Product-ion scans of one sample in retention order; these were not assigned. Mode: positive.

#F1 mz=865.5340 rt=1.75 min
725.5816:333 780.4996:333 780.5427:666 780.5702:666 865.5407:999

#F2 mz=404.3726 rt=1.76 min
126.0675:170 129.0080:170 129.0176:170 130.0219:170 272.1465:170 312.3262:999 312.3511:341

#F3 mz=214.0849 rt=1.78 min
41.0388:666 43.0542:666 46.0639:999 55.0547:666 57.0652:666 60.0588:333 71.0819:333 134.0584:666

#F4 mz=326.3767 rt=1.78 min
236.0598:999

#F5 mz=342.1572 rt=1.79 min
67.0476:999 69.0728:999 74.0505:999 87.0424:999 91.0467:999 120.0767:999 126.0499:999 199.1042:999 229.0994:999 315.0933:999

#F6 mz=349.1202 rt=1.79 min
202.0416:333 214.0927:333 257.2684:999 289.1047:333

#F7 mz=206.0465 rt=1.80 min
58.9910:999 58.9974:500 83.0591:500 100.0215:999 119.0106:500 119.0198:500

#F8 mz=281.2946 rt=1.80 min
59.9892:500 81.0454:500 88.0180:500 116.0491:999 123.0718:500 123.0874:500 136.0558:500 148.0790:500 149.0175:500 150.0262:999 151.0261:500 265.0212:999

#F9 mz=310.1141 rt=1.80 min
67.0546:333 69.0671:333 83.0808:333 85.0974:333 101.0613:333 135.1117:333 136.0558:999

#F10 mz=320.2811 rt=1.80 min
228.2412:999 272.2808:999

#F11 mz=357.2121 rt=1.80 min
109.0228:87 115.0582:87 133.0825:87 151.0468:87 154.0023:87 154.9996:175 181.0760:87 182.0170:87 197.0516:87 198.0530:349 198.0728:87 240.0690:175 261.0193:175 262.0192:262 263.0210:999 273.0930:262 274.1087:262 276.1085:175

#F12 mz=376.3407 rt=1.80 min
284.2964:999

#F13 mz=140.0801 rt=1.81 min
54.9828:999 70.0621:999

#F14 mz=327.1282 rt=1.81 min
45.0331:277 77.0342:139 87.0464:139 89.0560:277 98.9856:999 100.0496:692 114.0535:277 122.0622:139 133.0890:415 148.0311:139 152.0571:139 153.0708:277 166.0616:139 178.0556:139 195.0918:277 208.0724:139 215.0151:277 229.0997:277

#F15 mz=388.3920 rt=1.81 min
41.0380:19 45.0341:348 67.0557:19 71.0856:19 87.0438:39 89.0573:999 91.0535:58 91.0643:19 111.0511:39 129.0527:58 133.0890:627 177.1062:145 221.1325:39 227.2594:39 296.3320:150 296.3441:39 371.2461:39 388.3916:123

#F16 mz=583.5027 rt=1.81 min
95.0823:999 279.2486:999 279.2768:999

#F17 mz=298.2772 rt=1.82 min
61.0100:68 75.0296:20 97.0296:23 119.0305:14 136.0607:999

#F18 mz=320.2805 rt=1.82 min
75.0248:333 107.0714:333 119.0259:333 136.0607:666 228.2327:999

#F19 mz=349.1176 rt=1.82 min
257.2732:999

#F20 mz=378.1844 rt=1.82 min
74.0578:999 134.0732:500 199.0965:500 272.2483:999 324.1501:500

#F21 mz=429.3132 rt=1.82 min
98.9814:500 98.9898:250 112.0380:250 116.0204:250 200.1965:749 228.2348:749 228.2412:250 256.2644:999 256.2802:250 268.2887:250 268.3117:500 309.2740:250 326.2737:500 326.3017:749 326.3169:250 341.0216:250 412.2793:250

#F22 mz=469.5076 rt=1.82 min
45.0341:500 133.0776:500 212.2444:999 230.2540:500 240.2628:500 284.2917:500 284.3035:500

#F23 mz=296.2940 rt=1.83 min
136.0509:500 136.0853:500 149.0244:500 164.0972:999

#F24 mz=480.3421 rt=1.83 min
367.1178:999

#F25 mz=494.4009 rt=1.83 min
184.0683:500 494.3960:999

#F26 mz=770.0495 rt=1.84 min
124.9983:200 184.0779:999 184.0855:200 185.0687:200 627.5533:200 628.5147:400 628.5464:200 629.4662:200 629.5403:200 711.3624:200 711.4036:400 711.4485:599 711.4636:400 711.4935:400 727.4711:200 727.4863:200

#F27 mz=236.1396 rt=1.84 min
55.0516:500 57.0685:500 69.0694:500 72.0771:500 87.0412:500 105.0266:500 107.0496:500 136.0639:500 164.1386:500 173.0547:500 176.1071:500 190.1305:999 194.1273:999 208.1352:999 218.1377:500 236.1356:999

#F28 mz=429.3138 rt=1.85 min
71.0820:250 98.9800:250 111.1118:250 130.0491:250 144.0118:250 147.0632:250 157.0955:250 162.0282:250 183.1524:250 200.1965:500 221.9774:500 228.2305:750 256.2576:750 268.2979:500 326.2711:250 326.2914:999 326.3524:250 341.0189:750

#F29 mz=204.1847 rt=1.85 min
44.0503:500 69.0332:500 84.0442:999 86.9874:500 88.0101:500 102.0895:500 104.0927:500 114.0610:500 126.0547:999 126.0595:500 131.0686:999 132.0421:500 132.0518:500 133.0436:999 133.0500:999 158.0746:500 162.0586:500

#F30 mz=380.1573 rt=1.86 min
46.0630:500 89.0652:999 133.0841:500 176.0735:500 236.0579:500 256.2599:999 292.1882:500 348.3026:500

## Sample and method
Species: Homo sapiens
Mass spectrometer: ABI Sciex 6600 TripleTOF
Study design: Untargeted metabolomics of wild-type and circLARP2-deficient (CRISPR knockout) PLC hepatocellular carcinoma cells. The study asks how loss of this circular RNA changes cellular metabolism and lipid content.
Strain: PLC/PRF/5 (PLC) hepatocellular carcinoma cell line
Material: Cultured cells
Genotype: circLARP2 knockout
Run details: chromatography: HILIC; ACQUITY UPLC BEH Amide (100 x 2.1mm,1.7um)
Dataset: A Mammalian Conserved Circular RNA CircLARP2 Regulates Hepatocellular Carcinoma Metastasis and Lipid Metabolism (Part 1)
